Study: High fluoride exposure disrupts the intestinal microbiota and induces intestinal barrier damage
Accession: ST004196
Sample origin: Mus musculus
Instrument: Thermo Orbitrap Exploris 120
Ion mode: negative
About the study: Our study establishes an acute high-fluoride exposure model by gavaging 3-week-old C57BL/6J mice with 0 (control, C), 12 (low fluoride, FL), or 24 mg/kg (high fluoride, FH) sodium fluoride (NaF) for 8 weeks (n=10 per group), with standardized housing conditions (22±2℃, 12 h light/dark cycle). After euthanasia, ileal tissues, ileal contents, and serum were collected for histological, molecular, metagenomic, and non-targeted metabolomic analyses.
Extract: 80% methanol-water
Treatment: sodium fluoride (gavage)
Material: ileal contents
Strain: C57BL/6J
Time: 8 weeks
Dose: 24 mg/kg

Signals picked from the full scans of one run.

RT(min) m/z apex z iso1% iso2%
0.66 124.991 2.9e6 - - -
0.66 436.112 1.7e6 - - -
0.66 315.093 1.6e6 - - -
0.66 542.084 1.6e6 - - -
0.66 771.240 1.6e6 1 39 -
0.66 407.095 1.3e6 - - -
0.66 261.072 1.2e6 - - -
0.66 453.118 1.2e6 1 36 -
0.66 669.208 1.1e6 - - -
0.66 131.035 1.0e6 - - -
0.66 678.212 9.5e5 - - -
0.66 201.017 9.2e5 - - -
0.66 719.200 9.1e5 - - -
0.66 196.072 8.2e5 - - -
0.66 447.134 7.2e5 - - -
0.66 197.022 6.9e5 - - -
0.66 418.112 6.2e5 - - -
0.66 151.061 6.1e5 - - -
0.66 319.033 6.0e5 - - -
0.66 231.009 5.7e5 - - -
0.66 297.082 5.6e5 - - -
0.66 72.993 5.1e5 - - -
0.66 699.218 4.2e6 1 34 -
0.66 185.022 3.6e6 - - -
0.66 604.172 3.2e6 - - -
0.66 679.215 2.1e6 1 43 40
0.66 866.190 2.0e6 1 29 22
0.66 442.119 1.8e6 1 29 -
0.66 697.203 1.6e6 - - -
0.66 187.019 1.1e6 - - -
0.66 138.970 9.7e5 - - -
0.66 506.210 9.2e5 - - -
0.66 259.012 8.5e5 - - -
0.66 891.238 7.2e5 - - -
0.66 512.085 6.4e5 - - -
0.66 371.082 6.2e5 - - -
0.66 477.145 5.5e5 - - -
0.66 757.219 5.1e5 - - -
0.67 162.839 4.1e6 - - -
0.67 509.127 2.1e6 1 25 31
0.67 88.988 1.8e6 - - -
0.67 458.114 1.7e6 - - -
0.67 77.911 1.5e6 - - -
0.67 598.165 1.3e6 - - -
0.67 299.098 1.3e6 - - -
0.67 371.119 1.1e6 - - -
0.67 841.267 9.9e5 - - -
0.67 87.804 7.4e5 - - -
0.67 147.030 5.6e5 - - -
0.67 160.842 3.8e6 - - -
0.67 152.002 1.6e6 - - -
0.67 686.134 1.6e6 - - -
0.67 132.868 1.2e6 - - -
0.67 829.151 1.0e6 - - -
0.67 164.836 1.0e6 - - -
0.67 317.109 1.0e6 - - -
0.67 740.245 7.0e5 - - -
0.67 627.143 6.9e5 - - -
0.67 456.098 6.8e5 - - -
0.67 269.054 6.4e5 - - -
0.67 438.110 5.9e5 - - -
0.67 373.098 5.3e5 - - -
0.68 928.277 2.3e6 1 44 -
0.68 129.019 2.1e6 - - -
0.68 80.975 2.1e6 - - -
0.68 605.195 1.6e6 - - -
0.68 645.154 1.5e6 - - -
0.68 618.187 1.4e6 - - -
0.68 525.120 1.3e6 - - -
0.68 303.130 1.3e6 - - -
0.68 202.035 9.1e5 - - -
0.68 659.169 9.1e5 - - -
0.68 157.036 8.9e5 - - -
0.68 158.045 8.7e5 - - -
0.68 519.156 8.7e5 - - -
0.68 656.171 7.7e5 - - -
0.68 293.081 6.9e5 - - -
0.68 339.897 5.0e5 - - -
0.68 105.019 4.1e6 - - -
0.68 863.242 2.7e6 1 36 38
0.68 155.002 2.3e6 - - -
0.68 193.815 1.8e6 - - -
0.68 227.103 1.4e6 - - -
0.68 361.089 1.3e6 - - -
0.68 563.231 1.2e6 - - -
0.68 82.972 1.1e6 - - -
0.68 459.137 1.0e6 - - -
0.68 285.082 1.0e6 - - -
0.68 134.865 8.9e5 - - -
0.68 213.017 8.3e5 - - -
0.69 247.093 2.8e6 1 10 -
0.69 260.088 2.0e6 - - -
0.69 400.102 1.9e6 - - -
0.69 779.256 1.2e6 - - -
0.69 166.018 7.4e5 - - -
0.69 683.223 6.2e5 - - -
0.69 538.145 5.5e5 - - -
0.69 581.148 1.8e6 1 20 29
0.69 218.066 1.5e6 - - -
0.69 304.114 1.3e6 - - -
